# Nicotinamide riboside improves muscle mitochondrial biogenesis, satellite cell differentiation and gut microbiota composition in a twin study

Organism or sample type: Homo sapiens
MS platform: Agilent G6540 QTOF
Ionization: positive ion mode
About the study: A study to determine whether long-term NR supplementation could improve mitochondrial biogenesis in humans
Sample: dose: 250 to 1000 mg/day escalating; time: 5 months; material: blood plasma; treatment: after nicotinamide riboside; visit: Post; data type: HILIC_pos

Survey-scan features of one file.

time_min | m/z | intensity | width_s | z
1.64 | 425.366 | 9.3e2 | 47 | 1
1.69 | 237.232 | 8.5e2 | 6 | -
1.71 | 236.939 | 1.2e3 | 18 | -
1.72 | 226.181 | 1.0e3 | 8 | -
1.72 | 199.128 | 9.5e2 | 12 | -
1.75 | 243.185 | 1.2e4 | 4 | 2
1.75 | 485.359 | 3.3e3 | 3 | 1
1.76 | 428.337 | 1.1e3 | 55 | -
1.76 | 382.380 | 9.4e2 | 4 | -
1.81 | 336.315 | 1.2e3 | 8 | -
1.83 | 378.326 | 8.5e2 | 8 | -
1.84 | 226.159 | 1.4e3 | 23 | -
1.84 | 134.118 | 1.2e3 | 4 | -
1.84 | 363.310 | 8.1e2 | 11 | -
1.85 | 382.378 | 8.1e2 | 9 | -
1.86 | 193.144 | 8.9e2 | 6 | -
1.86 | 109.076 | 8.2e2 | 4 | -
1.90 | 300.205 | 7.8e2 | 3 | -
1.93 | 485.359 | 1.8e3 | 4 | 1
1.94 | 243.184 | 3.7e3 | 4 | 2
1.94 | 199.129 | 1.1e3 | 4 | -
1.94 | 242.223 | 8.9e2 | 8 | -
1.94 | 300.201 | 8.6e2 | 4 | -
1.95 | 221.171 | 1.2e3 | 2 | -
1.99 | 494.811 | 1.0e3 | 18 | -
2.00 | 227.172 | 1.4e3 | 5 | -
2.00 | 312.323 | 9.3e2 | 5 | -
2.03 | 336.313 | 1.2e3 | 10 | -
2.09 | 285.298 | 9.3e2 | 12 | -
2.11 | 236.939 | 9.5e2 | 5 | -
2.16 | 391.342 | 8.1e2 | 37 | -
2.18 | 243.206 | 8.3e2 | 5 | -
2.21 | 425.371 | 1.0e3 | 10 | -
2.24 | 358.093 | 9.8e2 | 26 | -
2.24 | 256.264 | 7.9e2 | 8 | -
2.26 | 227.156 | 8.8e2 | 7 | -
2.27 | 90.092 | 9.0e2 | 4 | -
2.30 | 336.319 | 8.2e2 | 9 | -
2.30 | 363.308 | 8.1e2 | 15 | -
2.31 | 311.313 | 1.0e3 | 56 | -
2.31 | 425.366 | 1.0e3 | 51 | -
2.32 | 337.142 | 1.0e3 | 18 | -
2.32 | 391.284 | 8.6e2 | 7 | -
2.34 | 382.380 | 8.7e2 | 18 | -
2.37 | 644.493 | 9.5e2 | 6 | -
2.39 | 226.159 | 1.5e3 | 24 | -
2.40 | 199.130 | 8.4e2 | 43 | -
2.43 | 227.169 | 1.2e3 | 7 | -
2.46 | 312.327 | 1.1e3 | 5 | -
2.48 | 266.223 | 8.8e2 | 7 | -
2.51 | 226.181 | 1.1e3 | 27 | -
2.57 | 409.372 | 1.0e3 | 5 | -
2.57 | 312.324 | 9.5e2 | 9 | -
2.58 | 276.196 | 1.3e3 | 20 | -
2.61 | 469.393 | 8.8e2 | 42 | -
2.66 | 227.155 | 8.3e2 | 7 | -
2.67 | 114.055 | 8.8e2 | 15 | -
2.71 | 168.123 | 9.4e2 | 5 | -
2.72 | 229.198 | 8.5e2 | 27 | -
2.74 | 336.311 | 1.1e3 | 6 | -
2.76 | 707.490 | 8.8e2 | 37 | -
2.77 | 141.113 | 9.3e2 | 4 | -
2.78 | 227.177 | 1.5e3 | 5 | -
2.78 | 333.299 | 8.5e2 | 10 | -
2.81 | 336.318 | 9.0e2 | 8 | -
2.93 | 227.173 | 1.4e3 | 49 | -
2.94 | 381.341 | 8.4e2 | 11 | -
2.96 | 226.157 | 1.0e3 | 6 | -
2.96 | 199.130 | 8.1e2 | 26 | -
3.02 | 532.440 | 8.8e2 | 13 | -
3.04 | 236.938 | 9.7e2 | 18 | -
3.13 | 494.807 | 8.2e2 | 8 | -
3.16 | 391.338 | 8.4e2 | 2 | -
3.18 | 266.222 | 8.6e2 | 15 | -
3.27 | 227.176 | 1.1e3 | 6 | -
3.29 | 351.330 | 7.8e2 | 11 | -
3.31 | 227.172 | 1.3e3 | 21 | -
3.32 | 378.323 | 8.4e2 | 8 | -
3.35 | 79.990 | 3.2e3 | 4 | -
3.37 | 336.313 | 9.4e2 | 11 | -
3.40 | 199.130 | 8.1e2 | 13 | -
3.42 | 707.491 | 8.9e2 | 11 | -
3.43 | 272.233 | 8.0e2 | 5 | -
3.45 | 227.155 | 8.6e2 | 13 | -
3.47 | 181.135 | 9.1e2 | 2 | -
3.49 | 428.336 | 9.9e2 | 25 | -
3.51 | 251.185 | 9.4e2 | 10 | -
3.53 | 285.296 | 9.6e2 | 7 | -
3.53 | 515.413 | 8.2e2 | 4 | -
3.58 | 157.133 | 7.9e2 | 4 | -
3.59 | 494.811 | 1.3e3 | 31 | -
3.59 | 141.959 | 1.0e3 | 21 | -
3.65 | 351.329 | 8.2e2 | 12 | -
3.69 | 312.326 | 1.1e3 | 85 | -
3.69 | 285.299 | 8.2e2 | 8 | -
3.71 | 425.366 | 1.0e3 | 41 | -
3.71 | 226.179 | 9.1e2 | 4 | -
3.77 | 350.329 | 2.3e3 | 9 | -
3.77 | 213.141 | 7.9e2 | 10 | -
3.78 | 336.314 | 1.0e3 | 27 | -
3.80 | 381.340 | 8.5e2 | 3 | -
3.81 | 337.143 | 9.5e2 | 14 | -
3.84 | 409.372 | 8.8e2 | 52 | -
3.86 | 226.160 | 1.4e3 | 56 | -
3.86 | 311.314 | 1.2e3 | 26 | -
3.88 | 227.170 | 1.5e3 | 4 | -
3.90 | 243.288 | 1.1e3 | 22 | -
3.92 | 234.222 | 8.5e2 | 13 | -
3.93 | 239.150 | 1.2e3 | 56 | -
3.93 | 322.287 | 7.8e2 | 7 | 1
3.98 | 139.123 | 1.7e3 | 34 | -
3.98 | 181.133 | 8.8e2 | 7 | -
3.99 | 256.263 | 8.2e2 | 39 | -
4.00 | 213.196 | 9.2e2 | 11 | -
4.01 | 143.118 | 1.2e3 | 19 | -
4.01 | 256.175 | 8.1e2 | 4 | -
4.02 | 644.494 | 9.7e2 | 46 | -
4.05 | 227.172 | 1.4e3 | 6 | -
4.06 | 242.222 | 1.1e3 | 15 | -
4.08 | 136.112 | 1.6e3 | 44 | -
4.09 | 266.223 | 1.1e3 | 29 | -
4.09 | 199.130 | 9.8e2 | 43 | -
4.11 | 364.338 | 1.3e3 | 4 | -
4.12 | 679.511 | 1.0e3 | 15 | -
4.13 | 168.123 | 1.2e3 | 16 | -
4.13 | 680.515 | 8.3e2 | 7 | -
4.19 | 333.301 | 9.0e2 | 12 | -
4.19 | 428.382 | 8.3e2 | 54 | -
4.21 | 114.056 | 9.7e2 | 20 | -
4.22 | 707.491 | 1.2e3 | 10 | -
4.23 | 337.143 | 1.3e3 | 42 | -
4.24 | 336.316 | 9.0e2 | 16 | -
4.25 | 244.193 | 1.2e3 | 10 | -
4.27 | 129.102 | 1.2e3 | 17 | -
4.29 | 311.314 | 8.0e2 | 18 | -
4.30 | 197.127 | 8.2e2 | 7 | -
4.32 | 391.284 | 1.8e3 | 86 | -
4.40 | 227.175 | 1.6e3 | 42 | -
4.42 | 237.170 | 1.3e3 | 12 | -
4.42 | 565.566 | 8.1e2 | 46 | -
4.43 | 537.532 | 1.1e3 | 9 | -
4.46 | 359.124 | 9.7e2 | 37 | -
4.54 | 584.472 | 8.5e2 | 51 | -
4.57 | 382.380 | 1.3e3 | 8 | -
4.60 | 408.179 | 9.1e2 | 10 | 1
4.62 | 780.633 | 1.2e3 | 34 | -
4.62 | 203.064 | 7.9e2 | 21 | -
4.70 | 167.013 | 1.1e3 | 21 | -
4.71 | 142.097 | 8.7e2 | 42 | -
4.76 | 312.362 | 9.4e2 | 29 | -
4.77 | 105.042 | 8.3e2 | 4 | -
4.77 | 158.964 | 7.9e2 | 9 | -
4.79 | 435.320 | 8.6e2 | 10 | -
4.81 | 382.378 | 1.3e3 | 86 | -
4.81 | 295.212 | 1.0e3 | 47 | -
4.86 | 383.396 | 8.9e2 | 21 | -
4.91 | 337.143 | 8.4e2 | 6 | -
4.92 | 212.144 | 9.3e2 | 21 | -
4.94 | 780.633 | 1.4e3 | 35 | -
4.99 | 250.178 | 8.2e2 | 7 | -
5.01 | 90.936 | 1.1e3 | 6 | -
5.02 | 364.340 | 1.2e3 | 43 | -
5.04 | 383.400 | 1.0e3 | 4 | 1
5.06 | 309.227 | 1.3e3 | 40 | -
5.06 | 226.159 | 9.2e2 | 10 | -
5.12 | 193.142 | 1.3e3 | 32 | -
5.12 | 377.325 | 7.8e2 | 35 | -
5.15 | 449.200 | 8.2e2 | 15 | -
5.16 | 452.396 | 1.4e3 | 4 | -
5.23 | 203.063 | 8.4e2 | 4 | -
5.24 | 600.466 | 8.6e2 | 15 | -
5.26 | 380.337 | 1.2e3 | 21 | -
5.28 | 405.172 | 1.1e3 | 17 | -
5.33 | 223.154 | 8.6e2 | 16 | -
5.34 | 295.211 | 1.2e3 | 34 | -
5.37 | 193.142 | 1.4e3 | 14 | -
5.40 | 237.170 | 1.6e3 | 24 | -
5.41 | 208.134 | 1.4e3 | 27 | -
5.41 | 780.632 | 1.1e3 | 17 | -
5.43 | 227.174 | 1.1e3 | 18 | -
5.44 | 239.148 | 1.0e3 | 13 | -
5.45 | 493.224 | 8.3e2 | 2 | -
5.46 | 167.013 | 1.5e3 | 34 | -
5.46 | 222.113 | 1.1e3 | 29 | -
5.48 | 516.388 | 8.2e2 | 41 | -
5.50 | 155.082 | 1.1e3 | 7 | -
5.52 | 194.118 | 9.7e3 | 33 | -
5.52 | 493.222 | 8.6e2 | 2 | -
5.53 | 141.066 | 7.9e2 | 13 | -
5.54 | 383.397 | 1.1e3 | 36 | -
5.55 | 195.122 | 2.7e3 | 80 | -
5.56 | 251.185 | 2.0e3 | 28 | -
5.59 | 449.197 | 1.7e3 | 6 | -
5.59 | 483.407 | 8.0e2 | 23 | -
5.59 | 537.533 | 7.9e2 | 10 | -
5.60 | 527.433 | 1.0e3 | 6 | -
5.61 | 118.086 | 1.6e4 | 78 | 1
5.61 | 636.340 | 8.8e2 | 5 | -
5.63 | 592.316 | 3.4e3 | 4 | 1
5.65 | 224.128 | 1.1e4 | 4 | 1
